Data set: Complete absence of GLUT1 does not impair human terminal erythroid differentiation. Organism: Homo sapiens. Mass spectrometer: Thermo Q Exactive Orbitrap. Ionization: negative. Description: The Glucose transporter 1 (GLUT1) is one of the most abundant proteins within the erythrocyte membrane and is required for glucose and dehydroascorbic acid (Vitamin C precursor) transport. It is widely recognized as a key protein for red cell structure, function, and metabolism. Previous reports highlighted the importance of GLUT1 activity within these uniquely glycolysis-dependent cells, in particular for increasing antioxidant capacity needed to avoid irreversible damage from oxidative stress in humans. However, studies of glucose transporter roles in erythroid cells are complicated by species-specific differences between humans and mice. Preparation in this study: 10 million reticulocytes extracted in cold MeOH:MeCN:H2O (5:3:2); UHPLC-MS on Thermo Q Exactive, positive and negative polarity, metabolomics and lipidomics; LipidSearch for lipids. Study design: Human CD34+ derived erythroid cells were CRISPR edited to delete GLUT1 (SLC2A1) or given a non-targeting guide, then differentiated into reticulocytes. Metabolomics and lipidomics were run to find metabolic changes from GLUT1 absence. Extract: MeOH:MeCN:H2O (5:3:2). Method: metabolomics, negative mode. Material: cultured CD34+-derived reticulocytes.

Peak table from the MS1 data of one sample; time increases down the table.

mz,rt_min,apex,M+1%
302.8643,4.06,3.6e3,-
280.8952,4.06,3.6e3,-
171.0264,4.06,3.5e3,-
474.9408,4.06,3.5e3,-
168.9719,4.06,3.0e3,-
506.8318,4.06,2.9e3,-
450.8966,4.06,2.8e3,-
282.8924,4.06,2.5e3,-
171.0653,4.06,2.3e3,-
91.0271,4.06,1.9e3,-
182.9223,4.07,1.1e4,-
198.9651,4.07,7.7e3,-
354.9612,4.07,6.6e3,-
156.9539,4.07,4.8e3,-
362.8910,4.07,4.5e3,-
330.9427,4.07,2.6e3,-
370.8907,4.07,2.5e3,-
137.0343,4.07,2.4e3,-
146.9647,4.07,1.5e4,-
106.0396,4.07,1.3e4,-
248.9133,4.07,6.9e3,-
354.9037,4.07,3.1e3,-
140.9848,4.07,3.0e3,-
210.9175,4.07,2.8e3,-
96.0075,4.07,2.6e3,-
127.0751,4.07,2.3e3,-
114.0546,4.07,2.1e3,-
289.9482,4.08,4.2e3,-
128.9582,4.08,2.8e3,-
91.0205,4.09,1.4e4,-
237.9161,4.09,2.3e3,-
108.0440,4.09,2.2e3,-
179.9022,4.10,2.8e3,-
204.9031,4.10,2.6e3,-
68.9941,4.10,2.4e3,-
458.8271,4.10,2.2e3,-
115.0750,4.11,2.2e4,-
184.9491,4.11,4.7e3,-
276.9428,4.11,3.1e3,-
132.0554,4.11,2.8e3,-
116.0703,4.11,2.7e3,-
88.0024,4.11,2.0e3,-
312.8624,4.11,1.7e3,-
166.9740,4.11,1.7e3,-
163.0026,4.12,2.7e3,-
217.8533,4.12,2.0e3,-
200.9494,4.12,1.9e3,-
228.2046,4.12,1.8e3,-
196.9282,4.13,2.3e3,-
194.8762,4.13,2.0e3,-
241.1805,4.13,1.9e3,-
157.0107,4.13,3.7e3,-
207.8974,4.14,1.9e3,-
163.0219,4.15,1.8e3,-
87.0072,4.17,1.4e4,-
731.1775,4.17,1.9e3,-
266.9417,4.17,1.9e3,-
222.9312,4.17,1.6e3,-
116.0784,4.18,1.5e3,-
224.0316,4.19,2.5e3,-
118.0397,4.19,2.3e3,-
258.9207,4.19,1.9e3,-
116.0703,4.19,1.8e3,-
176.8867,4.19,3.1e3,-
131.0157,4.19,2.3e3,-
256.9128,4.19,2.0e3,-
304.9642,4.19,1.8e3,-
254.9262,4.19,1.7e3,-
156.9430,4.19,1.5e3,-
108.0199,4.19,1.3e3,-
205.1591,4.19,1.2e3,-
288.9319,4.19,1.2e3,-
168.9720,4.20,1.8e3,-
448.0039,4.20,1.7e3,-
135.0493,4.20,1.5e3,-
99.0436,4.21,1.8e3,-
302.9394,4.21,1.7e3,-
228.0299,4.21,1.4e3,-
91.0281,4.22,2.4e3,-
149.0596,4.22,2.2e3,-
136.0503,4.22,1.8e3,-
116.9611,4.22,1.4e3,-
138.0183,4.23,9.4e3,-
97.0392,4.23,1.8e3,-
895.1545,4.23,1.2e3,-
350.8383,4.24,2.0e3,-
144.9222,4.24,2.0e3,-
168.9984,4.24,1.8e3,-
684.1731,4.25,1.9e3,-
581.1402,4.25,1.7e3,-
189.0298,4.25,1.7e3,-
208.0973,4.25,1.5e3,-
225.1855,4.25,1.4e3,-
234.9809,4.25,1.4e3,-
115.0750,4.25,1.8e4,-
125.0594,4.25,1.8e3,-
200.1730,4.25,1.8e3,-
392.8548,4.25,1.7e3,-
113.0594,4.25,1.4e3,-
672.1006,4.25,1.4e3,-
241.0624,4.26,1.6e3,-
186.0633,4.26,1.4e3,-
133.0128,4.26,1.2e3,-
346.0558,4.28,2.0e3,-
116.9581,4.28,1.8e3,-
126.9036,4.29,2.0e3,-
549.9521,4.29,1.8e3,-
199.0969,4.29,1.5e3,-
162.8872,4.29,1.3e3,-
241.8699,4.30,2.0e3,-
221.9132,4.30,1.6e3,-
224.0316,4.30,1.9e3,-
96.9868,4.30,1.5e3,-
158.9380,4.31,2.0e3,-
164.0343,4.31,1.6e3,-
241.1806,4.31,1.6e3,-
204.9032,4.31,1.4e3,-
222.9315,4.31,1.2e3,-
158.8920,4.32,1.2e4,-
271.8611,4.32,3.2e3,-
155.9458,4.32,2.4e3,-
222.9761,4.32,1.5e3,-
170.0449,4.32,1.4e3,-
158.0811,4.32,1.4e3,-
177.8880,4.32,1.3e3,-
84.9891,4.33,2.6e4,-
817.1591,4.33,1.3e3,-
240.0638,4.34,2.5e3,-
298.0466,4.34,1.9e3,-
222.9154,4.34,1.8e3,-
97.0280,4.34,1.6e3,-
187.1331,4.34,1.5e3,-
174.9913,4.34,1.4e3,-
320.8614,4.34,1.3e3,-
216.0172,4.35,3.0e3,-
88.0025,4.35,1.7e3,-
149.0232,4.35,1.2e3,-
893.1556,4.35,1.2e3,-
91.0205,4.36,1.3e4,-
134.0234,4.36,2.7e3,-
184.9151,4.36,2.2e3,-
158.9242,4.36,1.9e3,-
125.0958,4.36,1.5e3,-
103.0022,4.36,1.3e3,-
84.9891,4.36,3.0e4,-
138.0183,4.36,1.1e4,-
125.0230,4.36,1.8e3,-
115.0750,4.37,1.7e4,-
80.9152,4.37,7.4e3,-
123.0550,4.37,2.1e3,-
172.1414,4.37,1.6e3,-
108.0196,4.37,1.5e3,-
144.0736,4.37,1.5e3,-
78.9173,4.38,7.1e3,-
158.9429,4.38,1.5e3,-
375.2935,4.38,1.5e3,-
803.1979,4.38,1.3e3,-
206.9492,4.39,1.5e3,-
112.0026,4.39,1.4e3,-
91.0280,4.40,2.6e3,-
113.0594,4.40,1.7e3,-
168.9721,4.40,1.4e3,-
259.8529,4.40,1.3e3,-
268.8601,4.41,2.5e3,-
362.8914,4.41,1.7e3,-
135.0493,4.41,1.6e3,-
196.9281,4.41,1.6e3,-
228.0298,4.41,1.4e3,-
118.9254,4.42,7.9e3,-
270.8599,4.42,4.9e3,-
107.0236,4.42,2.0e3,-
211.1334,4.42,1.8e3,-
288.8873,4.42,1.8e3,-
197.9572,4.42,1.8e3,-
116.9584,4.42,1.7e3,-
189.0297,4.42,1.6e3,-
158.9493,4.42,1.6e3,-
126.0547,4.42,1.5e3,-
141.0293,4.42,1.1e3,-
168.9983,4.42,2.1e3,-
199.0968,4.42,1.8e3,-
88.0025,4.42,1.5e3,-
299.0441,4.42,1.4e3,-
187.0138,4.42,1.4e3,-
262.8718,4.43,1.8e3,-
731.1769,4.43,1.6e3,-
164.0343,4.43,1.5e3,-
97.0280,4.43,1.5e3,-
179.8593,4.43,1.4e3,-
150.0548,4.43,1.3e3,-
208.0972,4.43,1.3e3,-
657.1580,4.43,1.3e3,-
217.8533,4.44,1.8e3,-
131.0156,4.44,1.8e3,-
111.0437,4.44,1.3e3,-
222.9152,4.44,1.1e3,-
671.0996,4.45,2.4e3,-
216.0542,4.45,1.6e3,-
238.8846,4.45,1.5e3,-
139.0021,4.45,1.4e3,-
